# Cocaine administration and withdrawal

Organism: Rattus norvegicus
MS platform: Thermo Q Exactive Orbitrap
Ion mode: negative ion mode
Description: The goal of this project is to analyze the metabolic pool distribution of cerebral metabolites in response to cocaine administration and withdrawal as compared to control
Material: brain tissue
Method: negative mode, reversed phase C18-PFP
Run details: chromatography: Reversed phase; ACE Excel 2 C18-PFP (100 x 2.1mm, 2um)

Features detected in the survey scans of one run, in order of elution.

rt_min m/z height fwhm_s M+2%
0.69 184.1 9.3e4 2 -
0.69 404.1 9.1e4 2 -
0.69 143.0 8.2e4 2 -
0.69 232.1 7.4e4 2 -
0.69 381.0 6.9e4 2 -
0.69 262.9 6.7e4 3 -
0.69 222.1 5.8e4 2 -
0.69 403.0 5.6e4 2 -
0.69 344.0 3.0e5 2 -
0.69 351.1 1.3e5 2 -
0.69 396.9 1.1e5 2 -
0.70 87.0 2.4e5 2 -
0.70 164.1 2.2e5 2 -
0.70 308.1 1.9e5 1 -
0.70 353.1 7.4e4 2 -
0.71 128.0 3.4e5 2 -
0.71 376.2 1.6e5 2 -
0.71 346.9 9.5e4 2 -
0.71 173.1 2.8e5 3 -
0.71 357.0 1.2e5 2 -
0.72 167.0 4.8e6 2 1
0.72 335.0 2.2e6 2 -
0.72 502.4 1.7e5 2 -
0.73 321.9 6.2e4 2 -
0.73 91.0 2.5e6 2 -
0.73 135.0 5.5e5 2 4
0.73 509.0 5.1e5 2 5
0.73 154.0 4.4e5 3 -
0.73 183.1 6.8e4 2 -
0.74 496.1 2.6e5 2 4
0.74 515.1 1.6e5 3 7
0.75 341.0 6.6e5 3 3
0.75 683.0 4.4e5 2 10
0.75 114.0 3.8e5 2 -
0.77 166.0 6.6e4 2 -
0.81 253.1 1.6e6 2 3
0.81 507.1 2.3e5 2 6
0.81 408.0 5.6e4 2 -
0.81 427.0 1.6e5 2 5
0.82 173.1 1.6e5 3 -
0.83 677.1 1.4e5 2 8
0.84 503.1 1.3e6 3 5
0.84 549.0 6.0e4 4 9
0.84 341.0 5.8e4 4 -
0.86 389.1 5.9e4 2 4
0.87 116.0 4.1e5 2 1
0.90 179.0 1.5e5 2 -
0.92 304.1 1.1e5 2 7
0.93 151.0 1.9e5 2 1
0.94 817.0 6.1e4 2 14
0.94 665.1 9.3e5 2 7
0.98 415.2 1.9e5 4 4
1.02 665.1 7.8e5 3 7
1.02 283.1 7.3e4 2 3
1.03 305.0 9.2e4 2 3
1.05 363.0 7.2e4 2 3
1.05 181.1 1.1e5 3 -
1.08 303.0 6.5e4 2 -
1.09 151.0 7.1e5 2 6
1.09 349.2 1.1e5 3 4
1.09 979.1 1.7e5 2 18
1.09 148.0 8.8e4 2 -
1.15 827.1 1.4e6 3 10
1.20 346.1 8.7e4 2 4
1.24 168.0 8.0e4 2 -
1.30 989.2 1.8e6 4 14
1.32 242.1 1.5e5 2 -
1.38 737.4 1.3e5 2 4
1.38 236.1 7.8e4 2 -
1.39 818.3 4.4e5 2 -
1.39 130.1 3.0e5 2 1
1.39 899.4 4.8e5 2 4
1.39 980.4 3.1e5 3 3
1.40 278.1 3.3e5 2 4
1.40 557.0 1.9e5 2 5
1.41 318.0 1.0e5 2 10
1.42 521.9 1.5e5 2 6
1.43 243.0 1.4e6 2 1
1.43 487.0 6.0e5 2 5
1.43 111.0 4.1e5 2 -
1.44 133.0 8.5e5 2 -
1.44 377.1 8.1e4 2 5
1.44 130.1 4.1e5 2 -
1.45 462.0 9.6e4 1 6
1.46 437.1 2.9e5 2 5
1.46 218.1 1.5e6 2 2
1.46 438.0 8.0e4 2 -
1.49 384.2 7.4e4 2 -
1.49 247.1 9.2e4 2 7
1.51 443.2 1.7e5 2 8
1.53 314.1 7.6e4 2 4
1.56 405.1 3.0e5 2 4
1.56 673.2 1.7e5 2 7
1.57 267.1 3.5e6 2 2
1.57 534.9 6.5e5 2 5
1.57 802.8 4.4e5 2 9
1.57 275.1 1.0e5 2 4
1.57 135.1 5.8e4 2 -
1.58 429.2 1.6e5 2 4
1.58 697.0 1.1e5 2 7
1.60 380.2 1.7e5 2 3
1.61 282.1 1.1e6 2 2
1.61 565.0 1.0e5 1 -
1.61 848.0 8.7e4 1 -
1.61 412.2 8.1e4 2 10
1.62 203.1 8.1e4 2 7
1.72 369.1 1.6e5 2 4
1.76 416.2 7.7e4 2 9
1.78 267.1 1.4e5 2 5
1.80 369.1 1.5e5 2 -
1.81 292.1 4.8e5 2 3
1.82 585.0 4.8e5 2 5
1.82 900.1 8.2e4 2 26
1.82 207.1 7.7e4 2 3
1.83 395.1 5.8e4 2 11
1.84 233.0 5.1e5 2 6
1.86 296.1 7.7e4 2 -
1.93 172.1 1.1e6 2 1
1.94 171.3 1.0e5 2 -
1.94 549.2 6.8e4 2 14
1.95 368.1 6.2e4 2 -
1.96 164.0 7.2e5 2 1
1.96 274.0 3.2e5 2 6
1.97 434.1 6.7e4 2 9
1.97 217.0 1.1e5 2 9
1.99 266.0 7.4e4 2 6
2.02 345.1 7.1e4 2 7
2.07 258.0 1.7e5 2 7
2.07 777.1 6.6e4 3 18
2.07 235.1 6.4e4 2 -
2.08 518.2 4.0e5 2 6
2.12 188.0 3.0e5 2 1
2.12 326.1 1.9e5 2 -
2.12 515.0 7.5e4 2 6
2.15 518.2 1.0e5 2 -
2.15 683.0 8.6e4 2 11
2.15 875.0 7.3e4 2 16
2.16 356.1 3.3e6 2 3
2.16 712.9 1.8e6 2 8
2.16 712.2 2.0e5 3 -
2.17 563.9 8.4e4 3 -
2.17 208.1 2.9e6 2 2
2.17 564.9 7.5e5 2 7
2.17 417.1 7.1e5 1 7
2.17 416.3 2.6e5 2 -
2.17 722.0 1.4e5 2 13
2.17 564.1 1.3e5 2 -
2.17 648.3 1.1e5 1 -
2.18 207.3 4.2e5 2 -
2.18 365.1 4.2e5 2 4
2.18 573.9 1.9e5 2 -
2.19 412.1 3.3e5 1 6
2.19 272.1 1.3e5 2 8
2.19 411.2 9.7e4 2 -
2.19 549.3 9.0e4 2 -
2.19 643.4 5.8e4 2 -
2.19 568.8 8.4e4 2 -
2.19 638.3 6.5e4 2 -
2.20 203.1 2.1e6 2 1
2.20 407.0 7.6e5 2 4
2.20 544.1 2.5e5 2 6
2.20 427.2 1.5e5 2 -
2.20 429.2 8.3e4 2 -
2.21 633.3 1.8e5 2 26
2.21 222.1 5.9e4 2 -
2.24 356.1 3.2e5 2 -
2.24 712.9 7.5e4 2 11
2.28 249.1 2.2e5 2 3
2.28 701.6 5.9e4 2 -
2.32 194.1 6.9e4 2 -
2.46 231.1 6.2e4 2 -
2.58 309.1 5.7e4 2 12
2.62 414.1 8.1e4 3 7
2.64 389.2 3.7e5 2 9
2.68 225.2 6.5e4 22 -
2.72 446.1 7.8e4 2 11
2.75 187.0 1.1e5 2 8
2.77 400.1 6.4e4 2 9
2.84 739.2 1.1e5 2 -
2.86 112.0 1.8e5 223 -
2.91 419.1 1.2e5 2 -
2.91 821.0 1.1e5 2 -
2.91 818.9 1.0e5 2 -
2.91 620.2 9.1e4 2 -
2.91 421.1 7.3e4 2 26
2.91 618.2 7.3e4 2 -
2.91 822.9 6.6e4 2 -
2.91 198.0 4.5e6 2 -
2.91 200.0 1.4e6 2 1
2.91 396.9 1.2e6 2 -
2.91 398.9 5.9e5 2 24
2.92 736.0 1.4e5 2 -
2.93 443.8 9.0e4 1 -
2.93 738.1 8.0e4 2 8
2.93 360.1 8.2e5 3 -
2.93 362.1 2.6e5 3 3
2.93 898.1 8.6e4 2 -
2.93 783.3 6.5e4 2 16
2.94 245.1 3.3e5 2 2
2.94 605.9 1.8e5 2 -
2.94 537.1 8.2e4 2 16
2.94 607.9 7.8e4 2 6
2.95 721.0 4.5e5 3 -
2.95 723.0 2.5e5 3 23
2.95 743.2 7.8e4 3 -
3.00 735.9 8.2e4 2 -
3.02 255.1 6.4e5 2 2
3.02 751.0 2.7e5 2 15
3.09 265.1 3.3e5 2 6
3.10 293.1 1.4e5 2 7
3.13 226.1 1.1e5 2 -
3.14 242.0 1.0e6 2 -
3.14 244.0 9.7e5 2 1
3.14 486.8 3.8e5 2 -
3.14 484.8 2.4e5 2 -
3.14 488.8 2.0e5 2 5
3.14 528.2 1.4e5 2 7
3.14 509.0 1.0e5 2 -
3.46 895.6 8.5e4 3 -
3.46 952.2 6.9e4 2 7
3.47 895.0 1.7e5 2 -
3.62 451.4 1.7e5 2 5
3.62 513.1 1.2e5 2 6
4.07 355.2 7.3e4 2 7
4.08 158.2 2.5e6 2 1
4.08 157.3 4.6e5 2 -
4.08 156.2 8.2e4 2 -
4.12 487.3 1.1e6 2 5
4.12 243.3 3.0e5 2 -
4.12 509.3 1.3e5 3 7
4.12 975.4 1.1e5 2 14
4.12 997.4 7.0e4 2 24
4.13 283.2 2.1e5 2 3
4.14 594.3 5.7e4 2 12
4.18 444.2 7.8e4 2 -
4.40 285.2 5.0e5 2 2
4.42 279.3 7.0e4 2 -
4.42 255.2 6.7e4 2 -
4.46 309.2 7.7e4 2 9
4.46 471.3 7.0e4 2 -
4.46 444.3 5.6e4 2 -
4.52 471.3 9.5e4 2 6
4.54 333.3 2.1e5 2 4
4.62 335.2 6.7e4 2 13
4.65 293.2 6.0e5 2 2
4.67 311.2 9.4e5 2 3
4.67 333.2 9.6e4 2 -
4.67 155.2 9.3e4 2 -
4.68 243.1 2.1e5 2 3
4.70 305.1 7.2e4 2 -
4.72 364.2 8.5e4 2 -
4.81 380.0 1.2e5 2 -
4.81 382.0 7.6e4 2 20
4.82 422.3 9.4e4 2 10
4.86 313.3 4.1e5 2 3
4.87 277.2 8.9e4 2 -
4.88 361.3 8.9e4 2 -
4.90 190.2 6.9e6 2 1
4.90 188.5 2.1e5 1 -
4.91 241.2 3.9e5 3 5
4.91 215.1 7.3e4 2 -
4.93 297.2 5.9e4 2 20
4.95 422.3 7.3e4 2 12
4.99 514.3 1.4e5 2 10
5.00 243.2 2.3e5 2 -
5.01 241.2 2.7e5 2 -
5.02 407.3 6.6e5 2 4
5.02 491.1 8.3e4 2 8
5.02 837.6 8.2e4 3 12
5.03 279.2 5.9e4 2 -
5.04 223.2 8.7e4 2 -
5.05 243.2 1.0e6 2 2
5.07 221.2 2.2e6 2 -
5.07 269.2 3.3e5 3 -
5.07 197.1 1.5e5 2 -
5.07 255.2 1.2e5 2 -
5.07 327.3 9.5e4 2 -
5.08 277.1 5.2e5 2 -
5.08 317.2 8.8e4 2 -
5.09 249.2 2.3e5 2 4
5.12 241.2 1.8e5 2 -
5.12 659.3 1.7e5 2 -
5.12 681.4 7.5e4 2 -
5.14 635.3 1.1e6 2 8
5.14 271.3 8.1e5 2 3
5.14 317.2 3.5e5 2 -
5.14 295.2 3.2e5 3 -
5.14 657.3 2.6e5 2 -
5.15 267.2 9.5e4 2 -
5.16 391.4 8.6e4 3 -
5.16 319.3 6.8e4 2 -
5.16 247.2 1.6e7 2 2
5.16 223.1 3.0e6 1 -
5.16 494.8 4.9e5 1 6
5.16 470.7 1.0e5 2 -
5.17 211.2 3.6e5 2 -
5.17 683.3 2.9e5 2 -
5.17 292.9 1.9e5 2 -
5.17 494.0 7.4e4 1 -
5.18 199.2 2.0e6 2 2
5.18 661.3 1.1e6 2 7
5.18 330.3 1.5e5 2 -
5.18 263.2 6.3e4 3 -
5.19 265.2 7.9e4 2 -
5.19 285.2 7.2e4 2 -
5.20 445.3 7.5e4 2 -
5.20 397.2 6.7e4 2 -
5.22 261.2 1.7e5 2 -
5.22 457.5 7.1e4 2 15
5.22 225.2 1.5e7 2 2
5.22 450.8 2.3e5 2 -
5.22 663.3 1.1e5 2 15
5.22 286.2 6.2e4 3 -
5.23 297.2 1.7e6 2 -
5.23 474.8 6.8e5 2 3
5.24 249.2 3.1e7 2 -
5.24 498.9 1.8e6 2 -
5.24 463.1 6.4e5 2 10
5.24 462.4 5.7e5 2 -
5.24 438.8 5.1e5 2 -
5.24 294.9 4.5e5 2 -
5.24 273.2 2.0e5 2 -
5.24 252.3 7.9e4 2 -
5.24 213.2 4.0e7 2 1
5.24 299.2 3.6e6 2 -
5.24 426.9 1.6e6 2 -
5.24 258.9 4.1e5 2 -
5.24 591.4 2.2e5 2 -
5.24 237.2 1.5e5 3 -
5.24 548.4 8.0e4 3 -
5.24 448.9 5.9e4 3 -
5.26 275.2 1.7e7 1 -
5.26 550.4 1.3e5 2 -
5.27 311.2 5.7e5 2 12
5.27 526.9 3.4e5 1 -
5.27 263.2 2.8e5 3 -
5.27 551.1 1.7e5 2 -
5.27 233.2 1.3e5 1 -
5.27 398.7 1.3e5 3 -
5.27 287.3 2.4e5 1 -
5.27 542.2 2.2e5 1 7
5.27 269.2 1.4e5 2 -
5.27 866.5 1.0e5 3 -
5.27 257.2 6.6e4 3 -
5.27 873.3 6.3e4 7 -
5.27 620.6 6.0e4 3 -
5.28 251.2 2.5e7 2 -
5.28 239.2 5.9e6 1 2
5.28 617.3 2.1e6 1 -
5.28 502.9 8.2e5 2 -
5.28 331.3 4.7e5 7 16
5.28 291.2 4.1e5 1 -
5.28 281.3 3.1e5 3 -
5.28 518.2 3.1e5 2 -
5.28 491.9 1.0e5 2 -
5.29 254.4 1.3e7 1 -
5.29 593.3 3.1e6 2 -
5.29 478.9 8.1e5 2 -
5.29 466.9 2.1e5 1 -
5.29 502.2 2.1e5 3 -
5.29 354.8 1.2e5 3 -
5.29 353.2 7.4e4 2 -
5.29 227.2 3.4e7 1 1
5.29 454.9 2.2e6 1 -
5.29 528.9 9.6e5 2 -
5.29 494.2 8.7e5 2 -
5.29 272.9 3.8e5 1 -
5.29 319.2 6.0e4 2 -
5.30 504.8 2.0e6 2 -
5.30 345.3 1.1e5 9 -
5.30 360.4 6.4e4 2 -
5.30 301.2 8.2e7 2 3
5.30 277.2 4.7e7 2 2
5.30 602.8 2.0e7 2 -
5.30 569.3 9.3e6 2 6
5.30 579.0 5.3e6 2 14
5.30 578.3 5.0e6 1 -
5.30 322.9 6.2e5 2 -
5.30 577.3 5.5e5 2 -
5.30 633.1 2.5e5 2 -
5.30 346.2 1.8e5 2 -
5.30 541.0 1.3e5 2 -
5.30 295.3 1.3e5 3 -
5.30 348.1 8.7e4 2 -
5.31 554.8 6.4e6 2 -
5.31 481.3 1.0e6 2 -
5.31 265.2 6.1e5 2 -
5.31 660.4 4.8e5 1 -
5.31 289.4 1.3e5 3 -
5.32 530.8 6.1e6 2 -
5.32 325.3 2.7e6 2 -
5.32 553.9 7.1e5 2 -
5.32 481.0 5.8e5 4 -
5.32 518.8 1.5e5 2 -
5.32 253.2 1.5e8 2 2
5.32 506.9 6.1e7 2 4
5.32 609.1 1.5e5 3 -
5.32 871.5 1.1e5 2 -
5.32 469.5 7.3e4 3 -
5.33 595.4 2.4e7 2 7
